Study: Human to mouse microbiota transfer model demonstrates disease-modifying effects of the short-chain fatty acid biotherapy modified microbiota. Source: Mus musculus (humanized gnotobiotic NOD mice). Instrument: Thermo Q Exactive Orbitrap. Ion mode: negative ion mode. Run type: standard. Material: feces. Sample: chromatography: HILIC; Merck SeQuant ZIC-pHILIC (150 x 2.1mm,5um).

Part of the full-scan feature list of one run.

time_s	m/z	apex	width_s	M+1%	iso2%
657	440.937	2.9e5	17	-	-
658	167.023	3.2e5	14	-	-
658	294.942	1.9e5	18	-	-
658	347.962	1.6e5	11	21	-
658	252.012	1.6e5	12	-	-
659	314.939	2.1e5	20	-	-
661	162.042	1.0e6	15	7	-
676	98.967	1.8e5	114	-	-
679	187.097	4.8e5	14	11	-
683	171.066	1.6e5	15	12	-
688	546.823	2.3e5	172	-	-
689	718.760	1.6e5	153	-	-
693	146.966	3.1e6	16	-	-
694	101.981	2.8e5	25	-	-
695	145.971	2.1e5	24	-	-
700	226.057	2.2e5	18	-	-
714	98.967	2.0e5	19	-	-
717	116.072	3.1e6	14	5	-
723	98.967	2.3e5	11	-	-
728	119.035	3.1e5	38	-	-
730	134.865	2.5e5	581	-	-
731	180.053	1.1e6	16	-	-
731	100.040	1.6e5	34	-	-
732	220.082	3.5e5	32	-	-
732	101.024	1.7e5	32	-	-
733	283.078	6.3e5	33	10	-
735	256.059	4.3e5	36	-	-
742	145.062	9.4e5	17	-	-
744	484.850	2.7e5	165	-	-
751	824.724	3.4e5	152	-	-
756	930.688	1.7e5	149	-	-
758	98.967	2.5e5	37	-	-
760	503.823	2.2e5	100	-	-
761	612.796	5.1e5	162	-	-
762	166.957	9.0e5	245	-	-
763	144.975	3.6e6	317	-	-
763	228.932	1.5e6	373	-	-
763	206.950	9.2e5	366	-	-
764	400.867	1.9e6	191	-	-
764	122.967	1.5e6	261	-	-
764	506.832	5.2e5	182	-	-
765	100.985	7.2e6	337	-	-
765	188.939	1.5e6	370	-	-
765	347.886	7.2e5	150	6	-
767	334.896	1.4e6	338	5	-
768	184.968	1.8e6	285	-	-
768	367.881	5.6e5	153	-	-
768	389.874	1.6e5	90	-	-
768	364.873	4.6e5	186	11	-
771	312.914	5.3e5	335	-	-
771	98.967	2.7e5	44	-	-
773	440.860	6.0e5	180	-	-
774	126.905	1.3e6	19	-	-
774	268.924	2.3e5	350	-	-
774	188.905	1.6e5	17	-	-
775	417.855	3.6e5	140	-	-
775	272.922	2.2e5	362	-	-
776	294.903	1.1e6	340	-	-
777	556.806	1.6e5	96	12	-
778	162.960	9.3e5	365	-	-
779	523.819	1.7e5	83	-	-
783	140.978	8.5e5	281	-	-
785	470.836	1.6e5	120	-	-
788	450.842	3.2e5	96	-	-
793	344.877	6.0e5	163	-	-
794	397.859	4.4e5	149	-	-
799	129.019	1.7e5	15	-	-
807	170.997	2.1e5	17	-	-
807	258.909	2.0e5	180	-	-
809	606.779	2.1e5	221	-	-
810	165.040	5.0e6	14	5	-
811	132.868	2.5e5	529	-	-
816	161.045	4.2e5	14	-	-
819	193.072	2.4e6	15	8	2
823	115.004	3.0e5	14	-	-
833	311.891	3.8e5	169	-	-
834	291.895	5.7e5	202	-	-
835	500.815	3.9e5	232	-	-
839	467.829	1.6e5	124	-	-
843	102.056	1.6e5	17	-	-
857	394.850	6.8e5	271	-	-
860	145.051	2.0e7	14	7	1
860	328.879	6.3e5	372	-	-
860	167.032	1.9e5	13	-	-
862	101.061	4.2e5	15	8	-
864	434.843	3.3e5	236	-	-
868	96.970	6.9e5	445	-	-
870	238.913	2.1e5	190	-	-
871	361.865	2.7e5	152	-	-
871	447.833	1.8e5	117	-	-
872	352.864	1.7e5	291	-	-
873	152.035	8.8e5	17	8	-
873	308.883	2.7e5	285	-	-
874	288.886	4.3e5	296	-	-
875	98.967	2.9e5	239	-	-
879	165.019	3.9e5	45	10	-
880	341.868	2.9e5	199	-	-
882	414.846	2.1e5	157	-	-
886	353.059	2.6e5	25	-	-
890	265.083	3.4e6	16	14	-
892	87.045	3.8e5	6	-	-
895	131.051	2.0e5	7	-	-
896	153.017	1.6e5	13	-	-
897	131.035	2.5e7	14	5	1
897	87.045	5.8e5	10	9	-
898	113.024	2.4e5	15	-	-
899	487.305	7.6e5	382	-	-
899	131.017	2.2e5	9	-	-
899	131.045	2.2e5	13	-	-
902	219.077	9.4e5	19	12	-
902	489.303	2.6e5	386	-	-
902	488.309	2.1e5	361	-	-
917	306.897	1.7e5	311	-	-
941	117.019	2.7e5	16	-	-
956	341.109	2.0e5	35	-	-
959	286.079	5.1e5	92	13	8
975	349.855	1.6e5	191	-	-
978	344.853	2.0e5	220	-	-
992	425.080	2.2e5	22	-	-
995	244.905	2.5e5	240	-	-
995	410.824	2.2e5	213	-	-
996	116.960	6.0e5	209	-	-
1001	204.913	3.4e5	224	-	-
1001	133.014	2.0e5	17	-	-
1008	160.949	4.4e5	218	-	-
1009	742.068	5.0e5	26	27	-
1020	146.009	1.1e6	12	5	-
1020	167.991	1.6e5	13	-	-
1021	274.093	1.1e6	13	12	3
1038	132.030	3.4e5	12	-	-
1040	175.036	7.6e5	13	7	-
1050	98.967	2.3e5	24	-	-
1056	256.890	1.9e5	212	-	-
1072	255.901	3.0e5	262	-	-
1073	172.958	5.8e5	231	-	-
1073	262.907	4.3e5	325	-	-
1075	235.905	2.9e5	261	-	-
1076	285.878	1.6e5	85	-	-
1076	338.860	1.6e5	213	-	-
1083	222.915	8.0e5	355	-	-
1086	98.967	2.2e5	34	-	-
1107	96.970	5.1e5	4	-	-
1110	96.970	5.0e5	4	-	-
1110	98.967	2.0e5	50	-	-
1116	96.970	5.2e5	10	-	-
1122	238.891	3.0e5	33	-	-
1123	380.822	1.7e5	30	-	-
1123	96.970	5.6e5	14	-	-
1125	98.956	4.1e5	27	-	-
1125	336.860	1.7e5	20	-	-
1126	96.960	8.4e6	28	-	-
1126	118.942	1.9e6	38	-	-
1126	216.909	7.3e5	19	-	-
1126	158.934	6.4e5	56	-	-
1126	194.927	5.9e5	17	-	-
1126	192.910	3.6e5	73	-	-
1126	254.856	2.4e5	25	-	-
1126	294.849	2.1e5	29	-	-
1126	180.942	2.1e5	36	-	-
1126	396.787	1.8e5	21	-	-
1127	152.918	7.3e5	37	-	-
1127	260.873	4.5e5	26	6	-
1133	224.906	3.9e5	95	-	-
1134	258.882	2.9e5	102	-	-
1141	264.899	1.8e5	143	-	-
1143	324.853	1.8e5	192	-	-
1149	96.970	5.1e5	16	-	-
1154	364.847	1.5e5	155	-	-
1159	514.325	4.9e5	95	-	-
1160	96.970	5.1e5	19	-	-
1160	98.967	2.0e5	5	-	-
1164	487.306	2.7e5	93	-	-
1168	98.967	2.1e5	6	-	-
1179	96.970	5.3e5	5	-	-
1180	228.932	3.2e5	133	-	-
1191	96.970	5.1e5	13	-	-
1191	98.967	2.1e5	25	-	-
1199	394.850	2.5e5	174	-	-
1208	98.967	1.9e5	17	-	-
1213	328.879	3.8e5	263	-	-
1215	96.970	5.1e5	9	-	-
1218	255.901	2.7e5	315	-	-
1218	308.883	1.6e5	146	-	-
1219	262.907	3.5e5	484	-	-
1219	98.967	2.2e5	9	-	-
1222	222.915	7.9e5	489	-	-
1224	96.970	5.4e5	14	-	-
1239	288.886	2.9e5	229	-	-
1243	96.970	5.3e5	8	-	-
1245	235.904	3.0e5	462	-	-
1250	96.970	5.4e5	8	-	-
1254	96.970	5.1e5	11	-	-
1254	98.967	2.1e5	152	-	-
1295	244.904	1.9e5	332	25	-
1297	322.861	2.3e5	427	-	-
1299	194.906	8.4e5	38	-	-
1299	117.929	2.2e5	37	-	-
1299	305.874	1.9e5	310	-	-
1300	116.928	1.8e6	39	-	-
1300	134.895	2.9e5	41	-	-
1308	202.918	1.5e5	446	-	-
1348	96.970	7.4e5	244	-	-
1534	134.961	5.7e5	429	-	-
1571	90.971	4.1e6	461	-	-
1582	256.890	5.0e5	398	-	-
1582	232.896	3.1e5	377	-	-
1583	164.939	4.3e5	362	-	-
1583	148.962	2.9e5	377	-	-
1583	282.869	1.6e5	349	-	-
1587	190.919	4.2e5	364	-	-
1589	156.943	1.8e6	491	-	-
1595	140.966	1.9e5	489	-	-
1602	302.866	1.8e5	361	-	-
1603	296.884	2.1e5	362	-	-
1610	285.878	2.5e5	407	-	-
1611	252.892	2.9e5	405	-	-
1613	335.851	2.0e5	388	-	-
1618	388.833	2.2e5	442	-	-
1620	338.860	1.8e5	80	-	-
1621	362.854	1.7e5	446	-	-
1624	167.932	7.4e5	8	-	-
1625	146.966	1.4e6	8	-	-
1625	169.929	2.6e5	7	-	-
1625	168.948	2.0e5	10	-	-
1625	100.004	1.7e5	42	-	-
1628	96.970	1.9e6	12	-	-
1628	98.967	7.0e5	10	-	-
1628	113.036	4.7e5	14	-	-
1628	188.897	2.0e5	8	-	-
1628	150.938	1.9e5	12	-	-
1628	102.020	1.6e5	9	-	-
1628	190.894	1.6e5	6	-	-
1628	129.030	1.6e5	12	-	-
1629	293.176	2.3e6	12	21	3
1629	236.105	7.6e5	9	17	-
1629	98.025	5.7e5	12	-	-
1629	99.020	3.9e5	15	-	-
1629	111.020	3.7e5	12	-	-
1629	286.912	3.4e5	6	-	-
1629	108.020	3.4e5	13	-	-
1629	95.025	2.8e5	15	-	-
1629	121.029	2.6e5	33	-	-
1629	96.009	2.4e5	12	-	-
1629	138.031	2.3e5	11	-	-
1629	114.019	2.0e5	21	-	-
1629	236.953	2.0e5	9	-	-
1629	123.020	1.8e5	11	-	-
1629	141.030	1.8e5	12	-	-
1629	286.079	1.7e5	11	-	-
1630	235.953	1.8e6	9	-	-
1630	208.934	1.2e6	8	-	-
1630	334.896	1.1e6	6	15	54
1630	122.036	6.3e5	13	8	9
1630	313.931	5.9e5	8	15	10
1630	166.984	4.9e5	11	-	-
1630	210.931	4.9e5	8	-	-
1630	125.035	4.4e5	14	-	-
1630	232.924	4.1e5	8	-	-
1630	107.025	3.9e5	13	-	-
1630	137.035	3.5e5	16	-	-
1630	171.139	3.2e5	10	-	-
1630	257.919	2.8e5	6	-	-
1630	140.046	2.6e5	15	-	-
1630	113.072	2.4e5	12	-	-
1630	152.046	2.4e5	12	-	-
1630	277.181	2.1e5	9	-	-
1630	150.031	2.0e5	8	-	-
1630	164.046	1.9e5	12	-	-
1630	160.842	1.8e5	5	-	-
1630	162.839	1.8e5	5	-	-
1630	294.134	1.7e5	8	-	-
1630	139.051	1.6e5	13	-	-
1630	288.909	1.5e5	8	-	-
1631	256.919	2.7e6	6	-	-
1631	258.916	1.1e6	6	11	4
1631	154.947	7.0e5	7	-	-
1631	157.123	3.5e5	60	-	-
1631	134.036	2.8e5	17	-	-
1631	110.036	2.3e5	16	-	-
1631	187.861	2.0e5	4	-	-
1631	194.940	1.8e5	9	-	-
1632	94.980	2.9e7	10	0	3
1632	172.958	1.6e6	11	-	-
1632	95.980	1.5e6	8	-	-
1632	254.882	6.2e5	7	-	-
1632	252.884	6.0e5	7	-	-
1632	276.931	4.0e5	10	-	-
1632	134.973	3.4e5	7	-	-
1632	97.041	3.3e5	14	-	-
1632	250.948	2.5e5	12	-	-
1632	121.041	2.4e5	15	-	-
1632	328.925	2.2e5	9	-	-
1632	127.051	2.0e5	16	-	-
1632	330.861	1.8e5	7	-	-
1632	332.859	1.8e5	7	-	-
1632	166.061	1.7e5	10	-	-
1632	173.957	1.6e5	10	-	-
1633	109.041	8.5e5	15	6	-
1633	136.051	5.5e5	16	9	-
1633	198.954	2.9e5	14	-	-
1633	92.025	2.8e5	16	-	-
1633	91.030	2.7e5	14	-	-
1633	102.056	2.5e5	11	-	-
1633	111.056	2.3e5	14	-	-
1633	150.067	2.0e5	14	-	-
1633	103.015	1.9e5	18	-	-
1633	123.056	1.9e5	19	-	-
1633	115.051	1.8e5	14	-	-
1633	194.906	1.7e5	7	-	-
1633	140.986	1.6e5	10	-	-
1633	154.960	1.6e5	10	-	-
1634	94.969	2.1e5	7	-	-
1635	148.051	3.7e5	14	9	-
1635	132.057	2.8e5	24	-	-
1635	124.051	2.4e5	14	-	-
1635	230.155	2.3e5	10	-	-
1635	175.062	1.8e5	13	-	-
1636	172.970	3.2e5	20	-	-
1636	137.024	2.2e5	13	-	-
1636	116.928	2.1e5	20	-	-
1637	199.170	1.9e6	45	14	-
1637	120.057	1.8e5	21	-	-
1639	269.212	2.1e5	15	-	-
1639	129.092	1.6e5	42	-	-
1640	167.058	3.3e5	29	-	-
1641	206.047	2.5e5	39	-	-
1642	533.252	4.1e5	27	-	-
1643	166.054	6.1e6	34	-	-
1643	333.025	5.0e5	23	21	-
1644	220.147	5.8e5	25	-	-
1644	168.050	3.1e5	25	-	-
1644	207.139	2.1e5	17	-	-
1645	106.041	1.7e6	17	-	-
1645	246.150	3.6e5	20	-	-
1645	163.062	2.7e5	18	-	-
1645	145.052	2.6e5	4	-	-
1645	293.195	2.3e5	18	-	-
1645	107.036	2.2e5	17	-	-
1645	130.041	1.9e5	5	-	-
1646	94.993	5.7e5	31	-	-
1646	495.322	4.9e5	21	26	30
1646	91.022	2.8e5	40	-	-
1646	490.874	2.0e5	19	-	-
1646	154.087	2.0e5	32	-	-
1646	226.181	1.8e5	17	-	-
1646	253.217	1.8e5	15	-	-
1647	250.145	5.2e5	36	-	-
1647	276.197	4.0e5	22	23	-
1647	250.036	2.1e5	30	-	-
1647	239.067	2.0e5	18	-	-
1647	126.905	1.9e5	23	-	-
1647	715.470	1.8e5	31	-	-
1647	286.177	1.7e5	19	-	-
1648	225.161	1.1e7	26	13	2
1648	227.201	1.1e7	40	-	-
1648	221.155	2.2e6	26	17	-
1648	292.192	9.9e5	22	-	-
1648	761.477	4.4e5	71	-	-
1648	299.259	2.2e5	30	-	-
1648	120.972	1.9e5	35	-	-
1648	274.181	1.9e5	18	-	-
1648	207.150	1.9e5	23	-	-
1648	325.184	1.6e5	31	-	-
1649	255.233	2.3e7	34	17	2
1649	283.264	8.4e6	31	22	3
1649	487.305	3.3e6	39	27	-
1649	235.121	2.1e6	23	17	-
1649	265.148	6.9e5	40	23	-
1649	381.203	5.8e5	25	-	-
1649	531.254	4.0e5	28	-	-
1649	261.137	2.9e5	19	-	-
1649	269.248	2.8e5	29	-	-
1649	512.345	2.6e5	15	-	-
1649	311.169	2.4e5	17	-	-
1649	297.243	2.2e5	45	-	-
1649	492.870	2.1e5	14	-	-
1649	115.076	1.9e5	33	-	-
1649	371.218	1.8e5	16	-	-
1650	451.328	1.8e7	45	28	5
1650	514.325	1.2e7	73	26	5
1650	513.329	1.1e7	43	-	-
1650	739.497	7.9e6	57	51	14
1650	677.496	6.7e6	57	43	-
1650	235.170	9.1e5	21	17	-
1650	473.310	8.1e5	63	-	-
1650	288.156	4.6e5	20	17	-
1650	233.154	3.8e5	20	-	-
1650	138.019	3.5e5	51	-	-
1650	279.233	3.1e5	16	-	-
1650	160.077	2.4e5	18	-	-
1650	271.228	2.4e5	46	-	-
1650	133.066	2.2e5	20	-	-
1650	714.475	2.0e5	16	-	-
1651	205.160	1.3e6	21	17	-
1651	281.248	1.0e6	33	21	-
1651	237.124	7.5e5	41	-	-
1651	241.217	4.1e5	37	-	-
1651	309.173	2.5e5	33	-	-
1651	159.084	2.4e5	17	-	-
1651	213.186	1.8e5	22	-	-
